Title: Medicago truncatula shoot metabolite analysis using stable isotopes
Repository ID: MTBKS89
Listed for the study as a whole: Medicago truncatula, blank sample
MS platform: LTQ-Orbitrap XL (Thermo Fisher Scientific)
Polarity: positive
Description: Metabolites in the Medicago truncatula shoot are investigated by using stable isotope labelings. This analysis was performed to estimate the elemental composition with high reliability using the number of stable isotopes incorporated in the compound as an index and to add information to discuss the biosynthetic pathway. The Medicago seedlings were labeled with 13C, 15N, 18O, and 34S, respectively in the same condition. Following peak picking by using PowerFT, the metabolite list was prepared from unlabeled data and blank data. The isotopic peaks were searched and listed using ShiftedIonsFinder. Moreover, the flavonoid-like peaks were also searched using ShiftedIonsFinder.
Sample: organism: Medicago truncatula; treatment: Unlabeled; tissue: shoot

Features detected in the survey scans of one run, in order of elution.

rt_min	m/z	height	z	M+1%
18.73	305.124	1.5e5	-	-
18.73	222.071	1.5e5	-	-
18.73	407.087	1.2e5	-	-
18.73	210.563	1.1e5	-	-
18.73	450.198	9.7e4	-	-
18.73	323.134	9.6e4	-	-
18.76	384.187	2.6e5	1	15
18.76	565.263	1.9e5	-	-
18.76	349.150	1.1e5	1	19
18.79	400.218	1.0e5	-	-
18.83	382.171	1.2e5	-	-
18.83	414.198	9.9e4	1	18
18.87	369.166	4.8e5	-	-
18.87	295.129	2.4e5	-	-
18.87	163.060	2.2e5	-	-
18.87	379.092	1.8e5	-	-
18.87	305.077	1.8e5	-	-
18.87	145.050	1.2e5	-	-
18.90	187.560	4.3e5	2	15
18.90	340.197	3.0e5	1	17
18.90	382.208	2.5e5	-	-
18.90	359.134	1.8e5	-	-
18.90	365.181	1.3e5	-	-
18.90	197.081	1.1e5	-	-
18.93	470.224	3.3e5	1	20
18.93	427.158	3.2e5	1	16
18.93	457.113	2.1e5	1	22
18.93	453.198	1.5e5	-	-
18.93	699.289	1.3e5	1	31
18.93	475.179	1.0e5	-	-
18.93	357.076	1.0e5	-	-
18.97	331.129	2.2e5	-	-
18.97	440.149	2.1e5	1	20
18.97	390.140	2.0e5	-	-
19.00	439.158	5.8e5	1	18
19.00	237.112	2.2e5	-	-
19.00	299.077	2.1e5	-	-
19.00	228.065	1.6e5	-	-
19.00	565.263	1.5e5	-	-
19.00	595.188	1.1e5	-	-
